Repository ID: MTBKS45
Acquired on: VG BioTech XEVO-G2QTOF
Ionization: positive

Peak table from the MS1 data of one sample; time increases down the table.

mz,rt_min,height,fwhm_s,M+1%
135.947,0.07,3.1e2,1,-
158.004,0.07,3.6e2,1,-
135.946,0.08,3.0e2,1,-
143.958,0.09,3.5e2,1,-
176.972,0.10,2.7e2,2,-
182.985,0.11,2.7e2,1,-
143.961,0.11,3.1e2,1,-
145.930,0.13,2.9e2,0,-
130.967,0.14,3.4e2,2,-
143.961,0.14,2.7e2,1,-
182.986,0.16,2.7e2,3,-
158.004,0.17,3.5e2,1,-
143.961,0.17,3.2e2,1,-
159.968,0.18,6.2e2,0,-
128.950,0.18,3.2e2,1,-
130.965,0.18,3.0e2,1,-
159.965,0.19,2.6e2,0,-
130.967,0.20,2.8e2,1,-
186.957,0.20,5.7e2,3,-
113.964,0.22,2.8e2,2,-
159.968,0.23,4.0e2,3,-
186.960,0.23,4.6e2,1,-
182.984,0.25,3.0e2,1,-
113.962,0.26,2.7e2,1,-
135.947,0.26,3.1e2,1,-
159.969,0.26,3.3e2,2,-
143.961,0.27,2.9e2,1,-
128.949,0.27,2.6e2,2,-
186.958,0.27,5.4e2,2,-
158.002,0.27,3.1e2,0,-
159.966,0.29,3.1e2,1,-
143.959,0.31,3.2e2,1,-
186.957,0.31,5.8e2,3,-
130.966,0.31,3.5e2,5,-
159.969,0.33,4.2e2,2,-
158.002,0.34,3.3e2,1,-
159.968,0.35,5.2e2,3,-
135.948,0.35,2.6e2,1,-
143.957,0.37,2.7e2,1,-
130.967,0.39,2.8e2,5,-
186.957,0.39,5.6e2,7,-
128.951,0.39,3.3e2,1,-
159.965,0.40,2.9e2,1,-
158.004,0.42,2.9e2,1,-
159.968,0.44,3.3e2,1,-
143.958,0.44,2.9e2,1,-
113.963,0.45,2.9e2,2,-
176.971,0.46,2.8e2,1,-
135.945,0.47,2.7e2,1,-
143.961,0.47,2.7e2,1,-
186.955,0.50,4.7e2,4,-
159.969,0.50,4.4e2,2,-
143.959,0.52,3.2e2,2,-
113.964,0.54,3.0e2,2,-
158.001,0.57,4.0e2,1,-
128.950,0.58,2.8e2,1,-
113.964,0.60,2.8e2,1,-
186.956,0.60,5.2e2,8,-
130.966,0.61,4.0e2,2,-
159.972,0.62,3.6e2,1,-
143.959,0.64,2.9e2,2,-
128.949,0.64,2.7e2,3,-
159.969,0.66,4.8e2,2,-
186.964,0.67,3.1e2,1,-
112.112,0.70,2.8e2,1,-
187.056,0.70,3.2e2,2,-
170.068,0.71,2.8e2,1,-
242.007,0.71,4.0e2,1,-
556.854,0.71,3.0e2,0,-
400.912,0.71,2.7e2,1,-
413.867,0.71,2.8e2,1,-
411.918,0.72,4.2e2,1,-
167.013,0.72,4.0e2,1,-
241.964,0.72,2.9e2,1,-
400.896,0.72,2.8e2,1,-
146.031,0.72,4.3e2,3,-
640.888,0.72,3.9e2,1,-
134.997,0.72,3.2e2,1,-
257.978,0.72,4.8e2,2,-
217.953,0.72,5.4e2,3,-
129.139,0.72,5.2e2,3,-
656.852,0.72,4.8e2,1,-
638.877,0.72,4.1e2,2,-
411.925,0.72,4.0e2,3,-
115.988,0.72,3.3e2,1,-
638.891,0.72,3.8e2,2,-
344.877,0.72,3.4e2,1,-
105.002,0.72,3.2e2,2,-
429.903,0.72,2.7e2,1,-
572.838,0.73,4.3e2,1,-
134.000,0.73,3.0e2,2,-
524.896,0.73,2.8e2,1,-
654.856,0.73,5.3e2,1,-
383.929,0.73,5.2e2,2,-
670.838,0.73,4.5e2,2,-
269.952,0.73,3.8e2,1,-
218.949,0.73,5.4e2,2,-
639.882,0.73,3.9e2,1,-
169.046,0.73,2.9e2,1,-
400.904,0.73,6.3e2,2,40
444.887,0.73,4.2e2,1,-
149.953,0.73,3.7e2,1,-
672.841,0.73,3.5e2,2,-
657.866,0.73,3.1e2,1,-
105.004,0.73,3.7e2,2,-
314.955,0.73,3.1e2,1,-
254.942,0.73,2.9e2,1,-
244.003,0.74,5.3e2,0,-
427.908,0.74,5.1e2,2,-
269.949,0.74,4.5e2,0,-
541.883,0.74,4.2e2,2,-
268.959,0.74,3.0e2,1,-
642.871,0.74,2.7e2,1,-
526.912,0.74,2.7e2,1,31
115.105,0.74,2.7e2,3,-
241.962,0.74,3.2e2,1,-
158.962,0.74,2.7e2,1,-
129.038,0.74,2.7e2,1,-
429.853,0.74,2.7e2,3,-
218.985,0.74,5.9e2,1,-
444.879,0.74,5.0e2,2,-
640.889,0.74,4.9e2,1,-
443.883,0.74,4.4e2,2,-
654.869,0.74,4.1e2,1,-
572.830,0.74,3.8e2,1,-
330.932,0.74,3.6e2,1,-
385.928,0.74,3.0e2,1,-
655.862,0.74,5.0e2,3,-
399.910,0.74,4.6e2,2,-
414.891,0.74,3.0e2,1,-
313.921,0.74,6.3e2,1,-
270.947,0.74,5.2e2,2,-
558.860,0.74,4.5e2,1,-
203.972,0.74,3.8e2,1,-
642.884,0.74,3.4e2,1,-
414.881,0.74,3.2e2,1,-
524.905,0.74,3.0e2,2,-
329.901,0.74,2.7e2,2,-
116.985,0.74,3.3e2,2,-
140.961,0.74,2.8e2,3,-
263.937,0.74,2.7e2,2,-
542.873,0.75,4.0e2,1,-
240.967,0.75,3.7e2,3,-
444.870,0.75,4.0e2,2,-
330.896,0.75,3.0e2,1,-
656.874,0.75,2.9e2,1,-
102.970,0.75,2.6e2,1,-
557.855,0.75,3.0e2,1,-
284.925,0.75,4.8e2,4,-
102.034,0.75,4.7e2,2,-
399.011,0.75,3.6e2,1,-
265.928,0.75,3.6e2,1,-
218.982,0.76,3.3e2,1,-
243.005,0.76,2.9e2,1,-
269.954,0.76,3.0e2,1,-
263.932,0.76,2.8e2,2,-
638.896,0.76,2.8e2,1,-
218.947,0.76,4.6e2,1,-
141.959,0.76,3.2e2,3,-
217.049,0.76,6.2e2,1,-
271.045,0.76,2.7e2,1,-
199.947,0.77,3.4e2,1,-
156.012,0.77,3.3e2,1,-
184.959,0.77,2.9e2,1,-
383.029,0.77,5.5e2,1,-
328.895,0.77,4.8e2,1,-
514.986,0.77,3.5e2,1,-
203.071,0.77,3.4e2,1,-
270.946,0.77,2.6e2,1,-
301.003,0.77,3.5e2,1,-
153.030,0.77,3.3e2,1,-
201.972,0.77,3.0e2,1,-
385.024,0.77,2.7e2,1,-
269.948,0.77,2.7e2,1,-
436.968,0.77,5.6e2,1,-
414.981,0.78,3.0e2,2,-
156.076,0.78,3.3e2,2,-
350.890,0.78,2.7e2,1,-
239.031,0.78,3.9e2,1,-
536.907,0.78,3.1e2,1,-
239.966,0.78,3.1e2,0,-
450.817,0.78,2.9e2,1,-
452.947,0.78,2.7e2,1,-
407.953,0.78,5.7e2,1,-
420.962,0.78,3.5e2,2,-
518.812,0.78,3.2e2,1,-
534.782,0.78,3.0e2,1,-
576.878,0.79,3.3e2,1,-
408.946,0.79,5.0e2,2,-
420.804,0.79,4.2e2,2,-
406.837,0.79,3.1e2,1,-
493.030,0.79,3.0e2,1,-
490.914,0.79,4.1e2,2,-
210.011,0.79,3.4e2,1,-
504.768,0.79,5.4e2,1,-
574.876,0.79,4.5e2,1,-
407.958,0.79,3.1e2,1,-
338.839,0.79,2.7e2,2,-
164.074,0.79,5.1e2,3,-
321.863,0.79,4.4e2,1,-
493.048,0.79,2.8e2,1,-
189.162,0.80,6.4e2,1,-
546.862,0.80,4.0e2,1,-
492.911,0.80,3.1e2,1,-
404.829,0.80,5.3e2,2,-
374.805,0.80,4.2e2,0,-
448.973,0.80,4.4e2,1,48
291.854,0.80,5.7e2,1,-
390.948,0.80,5.5e2,2,-
392.949,0.80,2.6e2,1,-
490.787,0.80,5.0e2,2,-
656.711,0.80,4.8e2,1,-
176.127,0.80,2.7e2,1,-
543.731,0.81,4.8e2,1,-
460.895,0.81,3.9e2,1,-
294.968,0.81,5.9e2,1,-
462.772,0.81,5.5e2,1,-
546.851,0.81,5.0e2,2,-
642.837,0.81,4.4e2,1,-
572.751,0.81,3.2e2,3,-
390.944,0.81,6.0e2,2,-
1132.467,0.81,5.7e2,1,-
878.594,0.81,4.2e2,1,-
459.772,0.81,3.6e2,2,-
306.986,0.81,2.8e2,2,-
115.085,0.81,3.1e2,2,-
712.774,0.81,2.8e2,1,-
156.077,0.81,3.8e2,1,-
963.537,0.81,3.5e2,1,-
526.753,0.81,3.4e2,1,-
1300.381,0.81,2.8e2,1,-
543.738,0.82,6.2e2,2,-
630.825,0.82,4.3e2,1,-
442.801,0.82,3.6e2,1,-
628.713,0.82,2.6e2,1,-
211.012,0.82,4.0e2,1,-
1046.495,0.82,3.6e2,1,66
132.135,0.82,2.9e2,2,-
628.684,0.82,6.3e2,1,-
712.640,0.82,3.9e2,1,-
1006.520,0.82,2.8e2,1,-
1130.467,0.82,3.3e2,1,-
211.005,0.82,3.1e2,1,-
1132.494,0.82,2.9e2,1,-
880.582,0.82,4.9e2,1,-
1046.522,0.82,4.9e2,1,-
714.648,0.82,3.8e2,1,-
459.779,0.82,4.1e2,1,-
1069.574,0.82,2.7e2,1,-
274.874,0.83,3.4e2,1,-
838.763,0.83,3.2e2,1,-
882.564,0.83,3.0e2,1,-
195.067,0.83,2.8e2,1,-
461.771,0.83,2.7e2,1,-
632.661,0.83,4.1e2,1,-
922.723,0.83,3.7e2,0,-
716.621,0.83,3.6e2,1,-
517.809,0.83,4.5e2,1,-
754.798,0.83,4.2e2,1,-
418.729,0.83,4.4e2,1,-
716.607,0.83,3.3e2,0,-
517.798,0.83,2.7e2,1,-
601.768,0.83,5.5e2,1,-
756.804,0.83,2.9e2,1,-
798.943,0.84,4.1e2,1,-
504.998,0.84,4.0e2,1,-
410.922,0.84,4.9e2,1,-
254.029,0.84,3.3e2,1,-
464.102,0.84,3.2e2,1,-
235.915,0.84,3.1e2,1,-
151.950,0.84,2.7e2,1,-
376.897,0.84,5.6e2,1,-
465.096,0.84,4.1e2,1,-
183.961,0.84,3.9e2,2,-
424.914,0.84,3.1e2,2,-
729.876,0.84,3.0e2,1,-
628.775,0.84,2.8e2,1,-
282.820,0.84,2.6e2,1,-
408.922,0.84,4.8e2,1,-
254.033,0.84,3.6e2,1,-
114.892,0.84,3.6e2,2,-
662.808,0.84,3.0e2,1,-
477.985,0.84,2.8e2,1,-
424.923,0.84,4.0e2,1,-
631.020,0.84,3.8e2,1,-
519.014,0.84,3.4e2,1,-
534.706,0.84,3.2e2,1,-
508.874,0.84,2.9e2,1,-
390.904,0.85,5.5e2,1,-
351.971,0.85,2.9e2,1,-
410.929,0.85,2.9e2,1,-
378.980,0.85,4.1e2,1,-
537.030,0.85,3.9e2,0,-
380.882,0.85,3.8e2,1,-
195.064,0.85,6.1e2,2,-
397.101,0.85,5.1e2,1,-
112.897,0.85,4.8e2,2,-
508.985,0.85,2.8e2,1,-
247.912,0.85,5.4e2,1,-
183.959,0.85,3.8e2,1,-
396.869,0.85,2.9e2,1,-
209.968,0.86,2.6e2,1,-
112.895,0.86,5.1e2,2,-
386.956,0.86,3.3e2,1,-
209.956,0.86,3.5e2,1,-
156.076,0.86,5.5e2,2,-
358.922,0.86,3.0e2,1,-
358.182,0.86,2.7e2,1,-
167.021,0.86,5.3e2,2,-
176.895,0.86,3.4e2,1,-
313.803,0.87,5.4e2,1,-
449.959,0.87,4.0e2,1,-
171.018,0.87,3.6e2,1,-
484.936,0.87,3.0e2,2,-
314.025,0.87,5.2e2,1,-
134.045,0.87,4.8e2,1,-
550.685,0.87,4.3e2,1,-
116.034,0.87,3.0e2,1,-
414.752,0.87,5.3e2,1,-
120.065,0.87,3.4e2,2,-
102.055,0.87,3.4e2,1,-
449.731,0.87,3.2e2,1,-
424.886,0.87,4.5e2,1,-
341.817,0.87,4.1e2,1,-
214.845,0.88,4.5e2,1,-
376.794,0.88,4.1e2,1,-
416.751,0.88,3.3e2,1,-
249.039,0.88,4.5e2,1,-
242.863,0.88,3.0e2,1,-
196.045,0.89,4.5e2,1,-
310.830,0.89,4.6e2,2,-
376.801,0.89,2.6e2,1,-
323.947,0.89,3.4e2,1,-
275.852,0.89,3.0e2,1,-
141.913,0.89,2.8e2,2,-
388.904,0.90,3.3e2,2,-
348.781,0.90,2.9e2,1,-
275.846,0.90,4.0e2,2,-
122.071,0.91,4.8e2,1,-
215.019,0.92,5.4e2,2,-
212.853,0.92,4.3e2,1,-
296.068,0.92,4.2e2,1,-
219.029,0.92,3.4e2,1,-
134.055,0.92,3.0e2,1,-
185.036,0.92,4.0e2,1,-
372.925,0.93,4.3e2,1,-
353.083,0.93,4.4e2,2,-
407.906,0.93,3.9e2,1,-
203.148,0.94,3.8e2,1,-
663.091,0.94,3.2e2,1,-
469.028,0.94,3.9e2,1,-
857.148,0.94,5.1e2,1,14
565.007,0.94,3.5e2,1,-
700.051,0.94,3.1e2,1,-
148.081,0.94,4.2e2,1,-
205.082,0.94,3.1e2,2,-
176.104,0.94,4.7e2,3,-
821.204,0.94,2.8e2,1,-
626.143,0.95,4.5e2,1,21
821.186,0.95,4.3e2,1,-
328.118,0.95,6.2e2,3,-
299.118,0.95,4.3e2,2,-
820.186,0.95,3.6e2,1,-
386.162,0.95,3.0e2,1,-
176.118,0.95,4.6e2,1,-
394.118,0.95,4.4e2,1,-
177.064,0.95,3.7e2,2,-
626.125,0.95,3.6e2,1,-
177.061,0.96,3.5e2,2,-
371.166,0.96,3.5e2,1,-
587.192,0.96,3.1e2,1,36
584.128,0.96,2.7e2,0,-
136.079,0.96,3.8e2,2,-
591.099,0.96,4.3e2,1,-
397.058,0.96,3.0e2,1,-
591.113,0.96,5.7e2,1,-
478.011,0.96,3.9e2,1,-
807.224,0.96,3.3e2,1,-
445.071,0.96,2.8e2,1,-
438.054,0.96,3.1e2,1,-
586.165,0.97,3.9e2,1,-
555.153,0.97,3.8e2,1,-
327.116,0.97,3.4e2,1,-
325.077,0.97,2.8e2,1,-
203.152,0.97,5.6e2,2,20
473.164,0.97,4.5e2,2,-
176.124,0.97,3.1e2,1,-
430.074,0.97,2.9e2,2,-
671.072,0.97,5.3e2,2,-
539.142,0.97,4.2e2,1,-
128.053,0.97,4.0e2,2,-
301.109,0.97,3.2e2,1,-
129.017,0.97,2.9e2,2,-
118.030,0.97,2.9e2,1,-
397.053,0.97,5.4e2,1,-
199.059,0.97,3.6e2,3,-
131.033,0.97,3.4e2,2,-
576.135,0.97,5.8e2,3,-
664.116,0.97,5.1e2,2,-
372.118,0.97,4.8e2,2,-
